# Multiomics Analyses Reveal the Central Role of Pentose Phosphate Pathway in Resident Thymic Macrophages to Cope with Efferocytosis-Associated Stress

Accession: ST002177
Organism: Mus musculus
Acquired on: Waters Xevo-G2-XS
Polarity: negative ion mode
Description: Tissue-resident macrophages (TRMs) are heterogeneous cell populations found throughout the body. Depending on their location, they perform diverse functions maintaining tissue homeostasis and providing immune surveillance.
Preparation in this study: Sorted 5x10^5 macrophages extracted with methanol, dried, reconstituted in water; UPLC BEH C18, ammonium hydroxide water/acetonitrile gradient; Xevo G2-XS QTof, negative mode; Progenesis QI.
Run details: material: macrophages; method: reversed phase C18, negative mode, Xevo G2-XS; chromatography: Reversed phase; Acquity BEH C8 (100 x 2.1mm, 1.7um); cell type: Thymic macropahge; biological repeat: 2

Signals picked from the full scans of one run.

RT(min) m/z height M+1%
0.31 162.960 1.3e3 -
0.53 232.934 2.2e3 -
0.57 162.960 1.2e3 -
0.64 272.883 2.1e3 -
0.67 191.020 7.3e4 -
0.73 386.033 3.9e4 -
0.73 606.075 2.0e4 -
0.88 400.867 5.1e5 -
0.88 334.896 2.5e5 -
0.88 612.797 2.1e5 -
0.88 162.960 2.1e5 -
0.88 228.932 1.7e5 -
0.88 824.725 1.6e5 -
0.88 440.861 1.5e5 -
0.88 268.924 1.5e5 -
0.88 930.689 1.4e5 -
0.88 546.825 1.2e5 -
0.88 506.832 8.8e4 -
0.88 480.853 4.6e4 -
0.88 652.790 4.1e4 -
0.97 154.062 9.5e3 -
1.00 176.843 2.2e3 -
1.41 254.918 1.5e3 -
1.47 267.073 7.6e4 -
1.47 135.031 3.8e4 -
1.48 154.959 6.0e3 -
1.53 172.960 7.4e3 -
1.53 180.839 1.6e3 -
1.55 194.905 1.9e4 -
1.58 195.905 2.7e3 -
1.58 194.951 1.4e3 -
1.61 282.083 1.3e4 -
1.61 272.882 1.3e3 -
1.63 177.903 2.2e3 -
1.63 254.919 1.5e3 -
1.65 95.980 1.5e3 -
1.67 99.925 1.4e3 -
1.69 96.977 1.6e3 -
1.71 232.934 2.1e3 -
1.78 378.133 4.3e3 -
1.86 130.087 1.8e4 -
1.91 250.947 1.9e3 -
1.95 274.176 5.1e3 -
2.28 171.102 5.6e3 -
2.39 177.056 2.3e4 -
2.41 180.839 1.9e3 -
2.46 195.906 2.2e3 -
2.48 224.165 6.7e4 -
2.61 135.971 2.7e3 -
2.69 116.929 1.0e4 -
2.72 194.906 1.8e4 -
2.86 180.840 2.5e3 -
2.87 157.123 1.1e5 -
2.89 149.995 2.4e3 -
2.89 96.978 2.0e3 -
2.92 95.980 2.2e3 -
3.02 178.842 6.6e3 -
3.07 309.170 2.6e4 -
3.20 176.843 3.7e3 -
3.26 149.994 2.7e3 -
3.29 449.149 2.8e6 14
3.31 159.085 2.7e6 -
3.39 449.149 2.2e6 14
3.40 271.227 9.1e3 -
3.42 269.212 7.7e3 -
3.52 213.186 3.4e4 -
3.52 225.185 2.8e4 -
3.55 297.243 6.3e3 -
3.70 227.202 9.3e5 12
3.80 297.152 1.5e5 -
3.80 256.235 6.7e3 -
3.82 265.148 3.0e6 -
3.87 253.217 4.3e5 12
3.88 241.217 5.2e5 12
3.95 279.232 1.9e5 -
3.97 311.168 6.5e5 13
3.97 281.248 1.4e4 -
4.02 146.966 1.3e4 -
4.07 256.237 4.2e6 11
4.07 255.360 9.7e5 -
4.10 255.234 3.6e6 -
4.14 325.184 8.2e5 14
4.14 135.971 1.0e4 -
4.22 281.249 9.8e5 14
4.28 339.199 6.1e5 -
4.32 269.249 1.2e6 15
4.42 283.264 2.3e5 -
4.47 135.971 1.1e4 -
4.47 149.994 8.4e3 -
4.53 284.268 4.5e6 -
4.65 295.263 3.4e4 -
4.68 146.966 1.3e4 -
4.86 297.279 1.2e5 -
5.01 94.981 1.0e5 -
5.01 377.272 3.9e4 -
5.04 331.267 1.1e6 19
5.11 205.160 3.2e6 -
5.15 135.971 4.4e4 -
5.19 265.147 1.5e5 -
5.19 325.184 5.6e4 -
5.23 819.518 3.5e6 -
5.24 845.533 5.6e5 -
5.26 821.533 1.6e6 -
5.28 883.534 1.0e6 -
5.38 885.550 6.5e6 53
5.41 747.516 1.1e6 -
5.41 788.520 3.3e5 -
5.51 821.565 3.4e4 -
5.52 795.551 6.0e4 39
5.59 871.580 4.8e4 -
5.64 872.585 2.0e4 -
5.71 149.995 6.2e4 -
5.71 585.352 2.2e4 -
5.76 266.151 1.4e4 -
5.84 293.178 2.5e4 -
5.86 135.971 1.0e5 -
5.86 146.966 1.1e4 -
5.87 339.199 3.1e4 -
5.87 297.153 7.0e3 -
5.89 325.184 5.0e4 14
5.94 311.168 3.7e4 -
5.96 178.842 2.5e4 -
5.98 176.844 1.4e4 -
5.98 795.584 1.2e4 -
6.00 118.925 1.9e4 -
6.17 116.929 1.1e4 -
6.17 180.840 9.1e3 -
6.21 134.895 1.6e4 -
6.24 753.548 1.5e5 -
6.24 821.497 8.7e4 -
6.31 162.960 1.3e4 -
6.31 135.971 1.2e4 -
6.35 146.966 2.0e4 -
6.37 227.201 2.5e4 -
6.41 241.216 5.2e3 -
6.42 180.840 3.4e3 -
6.44 118.925 2.4e3 -
6.50 178.842 8.9e3 -
6.59 194.952 2.6e3 -
6.61 118.009 3.9e3 -
6.69 176.844 4.4e3 -
6.72 154.960 1.7e4 -
6.77 254.919 3.0e3 -
6.92 95.980 2.7e3 -
7.43 196.905 1.9e3 -
7.43 99.926 1.9e3 -
7.45 272.883 2.4e3 -
7.75 194.945 1.8e3 -
7.77 194.952 1.8e3 -
7.83 146.966 1.8e3 -
8.11 272.882 1.4e3 -
8.25 194.952 1.4e3 -
8.26 196.903 1.3e3 -
8.69 162.961 1.4e3 -
8.71 194.951 1.7e3 -
